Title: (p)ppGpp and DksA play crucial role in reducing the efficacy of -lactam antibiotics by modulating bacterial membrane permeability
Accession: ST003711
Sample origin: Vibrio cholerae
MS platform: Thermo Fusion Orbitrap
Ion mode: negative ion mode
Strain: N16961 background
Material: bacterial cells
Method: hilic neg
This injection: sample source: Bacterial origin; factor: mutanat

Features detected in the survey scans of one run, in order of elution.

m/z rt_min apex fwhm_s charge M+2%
144.0566 19.60 6.6e3 34 - -
387.2755 19.60 5.8e3 156 - -
314.8491 19.60 5.0e3 27 - -
173.9574 19.60 4.9e3 85 - -
467.2441 19.63 2.0e4 11 1 -
167.9832 19.63 1.6e4 136 - -
244.9612 19.63 9.9e3 179 - -
132.0566 19.63 9.7e3 30 - -
206.1550 19.63 7.5e3 9 - -
460.9153 19.63 7.4e3 142 - -
178.0621 19.63 5.8e3 34 - -
229.0018 19.66 8.8e3 106 - -
125.9001 19.66 7.8e3 55 - -
208.9943 19.66 5.5e3 78 - -
442.9077 19.66 5.4e3 12 - -
116.9723 19.69 4.9e4 35 - -
196.9943 19.69 1.7e4 73 - -
414.3591 19.69 1.4e4 11 - -
406.9495 19.69 1.2e4 18 - -
380.8894 19.69 1.1e4 14 - -
148.0259 19.69 9.6e3 30 - -
408.9464 19.69 8.9e3 12 - -
130.0409 19.69 7.5e3 50 - -
414.8505 19.69 6.0e3 43 - -
336.8880 19.69 5.9e3 96 - -
374.9855 19.69 4.8e3 18 - -
123.9019 19.72 2.1e4 46 - -
154.9472 19.72 7.3e3 149 - -
194.9058 19.72 6.7e3 67 - -
416.8480 19.72 6.6e3 18 - -
409.3116 19.72 6.0e3 16 - -
502.7246 19.72 4.8e3 9 - -
459.3272 19.75 1.8e4 16 1 -
228.0082 19.75 6.9e3 152 - -
134.9444 19.75 6.2e3 16 - -
394.9051 19.75 4.9e3 11 - -
179.0381 19.78 3.6e4 188 - -
123.0562 19.78 6.9e3 67 - -
378.8857 19.78 6.1e3 85 - -
484.8419 19.78 5.9e3 101 - -
140.0352 19.78 5.4e3 154 - -
164.0208 19.81 9.4e3 60 - -
171.0674 19.81 6.5e3 11 - -
519.3482 19.81 5.6e3 16 - -
460.7972 19.84 6.5e3 172 - -
125.8989 19.84 5.3e3 60 - -
80.9166 19.87 6.0e3 144 - -
124.0515 19.87 5.4e3 66 - -
227.9829 19.87 5.1e3 83 - -
248.1738 19.90 5.2e3 28 - -
326.1108 19.96 5.6e3 144 - -
452.8182 19.96 5.5e3 37 - -
157.1233 19.99 3.8e4 51 - -
350.8697 19.99 1.6e4 80 - -
542.7429 19.99 7.9e3 78 - -
524.7718 19.99 6.4e3 124 - -
566.7696 19.99 6.3e3 34 - -
484.7585 19.99 5.7e3 87 - -
662.7670 19.99 5.3e3 39 - -
580.7380 19.99 5.1e3 23 - -
270.8588 20.02 5.2e4 117 - -
424.8024 20.02 1.3e4 92 - -
142.9960 20.02 8.4e3 94 - -
416.8413 20.02 8.1e3 71 - -
254.8907 20.02 7.7e3 80 - -
189.0894 20.02 5.2e3 41 - -
219.1755 20.02 5.0e3 37 - -
272.8562 20.05 2.0e4 196 - -
394.8594 20.05 1.5e4 69 - -
506.7480 20.05 9.3e3 18 - -
336.8365 20.05 7.7e3 76 - -
506.8054 20.05 7.1e3 90 - -
522.7794 20.05 6.3e3 69 - -
158.9700 20.08 5.0e4 57 - -
432.8154 20.08 1.1e4 64 - -
230.9235 20.08 9.2e3 117 - -
348.7863 20.08 7.9e3 135 - -
530.7926 20.08 6.5e3 67 - -
426.8007 20.08 6.5e3 82 - -
354.8412 20.08 5.6e3 71 - -
252.8926 20.11 3.3e4 89 - -
94.9804 20.11 1.9e4 142 - -
370.8150 20.11 1.7e4 90 - -
352.8677 20.11 5.2e3 371 - -
298.8618 20.14 6.3e3 53 - -
236.9186 20.17 2.0e4 80 - -
408.8283 20.17 9.8e3 83 - -
540.7456 20.17 8.2e3 82 - -
508.7457 20.17 6.9e3 82 - -
482.7610 20.17 6.5e3 67 - -
564.7069 20.17 5.8e3 74 - -
236.8613 20.19 4.1e4 90 - -
468.7922 20.19 8.3e3 57 - -
108.0213 20.19 6.7e3 25 - -
74.9617 20.19 5.5e3 16 - -
136.8916 20.22 2.5e4 119 - -
396.8388 20.25 8.6e3 69 - -
294.8199 20.25 7.8e3 92 - -
386.7240 20.25 6.9e3 89 - -
470.7897 20.25 5.6e3 46 - -
